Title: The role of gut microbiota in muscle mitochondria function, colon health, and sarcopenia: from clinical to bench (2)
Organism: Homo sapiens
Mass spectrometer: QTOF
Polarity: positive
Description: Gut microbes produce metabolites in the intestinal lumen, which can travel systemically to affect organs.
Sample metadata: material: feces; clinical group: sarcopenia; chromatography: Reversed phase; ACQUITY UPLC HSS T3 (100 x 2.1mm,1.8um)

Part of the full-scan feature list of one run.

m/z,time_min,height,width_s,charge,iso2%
211.169,6.63,8.1e2,9,-,-
109.101,6.63,4.7e2,14,-,-
193.159,6.63,7.2e2,10,-,-
175.148,6.63,7.0e2,9,-,-
266.151,6.63,4.9e2,8,-,-
95.086,6.64,7.8e2,9,-,-
279.093,6.64,4.6e2,4,-,-
367.208,6.65,3.8e2,31,-,-
272.258,6.67,3.5e2,3,-,-
82.998,6.68,2.6e2,4,-,-
339.042,6.68,3.4e2,2,-,-
261.101,6.68,3.0e2,4,-,-
325.199,6.68,3.0e2,11,-,-
158.154,6.69,7.4e2,4,-,-
328.248,6.70,1.1e3,54,-,-
209.153,6.73,3.3e2,5,-,-
221.153,6.73,3.0e2,9,-,-
256.263,6.74,5.1e2,4,-,-
267.196,6.74,4.1e2,49,-,-
107.070,6.75,3.5e2,12,-,-
237.184,6.75,2.9e2,3,-,-
537.276,6.77,4.1e2,15,-,-
80.948,6.77,3.9e2,2,-,-
157.974,6.77,3.7e2,11,-,-
279.157,6.77,3.2e2,5,-,-
301.216,6.78,9.7e2,3,-,-
318.227,6.78,3.9e2,7,-,-
99.979,6.78,3.0e2,4,-,-
359.219,6.78,9.5e2,3,-,-
360.237,6.78,3.3e2,37,-,-
319.227,6.79,6.9e2,4,-,-
316.285,6.79,3.8e2,4,-,-
694.139,6.81,2.8e2,4,-,-
275.199,6.81,2.7e2,3,-,-
229.141,6.83,3.5e2,11,-,-
97.065,6.86,5.0e2,3,-,-
424.305,6.89,7.3e2,2,-,-
277.179,6.91,8.1e2,4,-,-
359.182,6.91,7.6e2,4,-,-
316.284,6.92,8.8e2,3,-,-
94.041,6.92,4.8e2,76,-,-
364.269,6.92,4.6e2,39,-,-
335.183,6.92,4.2e2,3,-,-
221.152,6.92,3.3e2,5,-,-
95.085,6.92,3.2e2,21,-,-
367.208,6.92,2.8e2,11,-,-
283.190,6.94,3.7e2,46,-,-
107.070,6.94,3.3e2,4,-,-
346.258,6.96,1.1e3,42,-,-
714.303,6.96,7.4e2,3,1,-
488.269,6.96,3.3e2,2,-,-
295.226,6.97,1.2e3,59,-,-
414.300,6.97,1.2e3,3,-,-
472.302,6.97,7.2e2,3,-,-
298.274,6.98,4.0e2,3,-,-
157.975,6.98,3.2e2,5,-,-
294.214,6.98,2.9e2,3,-,-
286.274,6.99,5.8e2,11,-,-
325.200,7.02,2.5e2,8,-,-
334.207,7.03,3.0e2,3,-,-
615.312,7.03,4.5e2,2,-,-
237.184,7.06,3.3e2,11,-,-
255.195,7.07,4.3e2,37,-,-
714.303,7.07,3.4e2,2,-,-
347.182,7.07,2.6e2,8,-,-
193.973,7.08,3.3e2,4,-,-
613.298,7.08,2.4e2,4,-,-
337.235,7.09,4.3e2,7,-,-
298.274,7.10,7.0e2,4,-,-
187.064,7.10,2.7e2,9,-,-
261.101,7.10,2.5e2,4,-,-
311.221,7.13,8.0e2,28,-,-
289.252,7.13,5.5e2,3,-,-
351.214,7.13,1.2e3,39,-,-
347.260,7.13,2.7e2,3,-,-
253.216,7.14,7.0e2,36,-,-
615.313,7.16,8.0e2,3,-,-
450.321,7.16,6.4e2,3,-,-
229.141,7.16,2.8e2,13,-,-
275.200,7.17,3.2e2,11,-,-
367.208,7.18,3.0e2,4,-,-
89.060,7.19,3.5e2,25,-,-
298.274,7.20,3.4e2,3,-,-
391.283,7.22,1.3e3,3,1,-
337.235,7.23,2.8e2,6,-,-
380.315,7.25,6.7e2,3,-,-
318.300,7.25,3.8e2,4,-,-
80.948,7.28,3.3e2,20,-,-
305.173,7.28,3.3e2,5,-,-
258.279,7.29,1.1e3,4,-,-
537.276,7.30,6.4e2,36,-,-
369.348,7.31,1.0e3,4,-,-
261.101,7.31,3.6e2,13,-,-
475.302,7.32,6.2e2,3,-,-
95.085,7.32,3.9e2,3,-,-
99.979,7.32,2.5e2,5,-,-
121.102,7.32,4.5e2,2,-,-
347.182,7.32,3.1e2,4,-,-
119.085,7.34,1.1e3,3,-,-
702.490,7.34,6.3e2,2,-,-
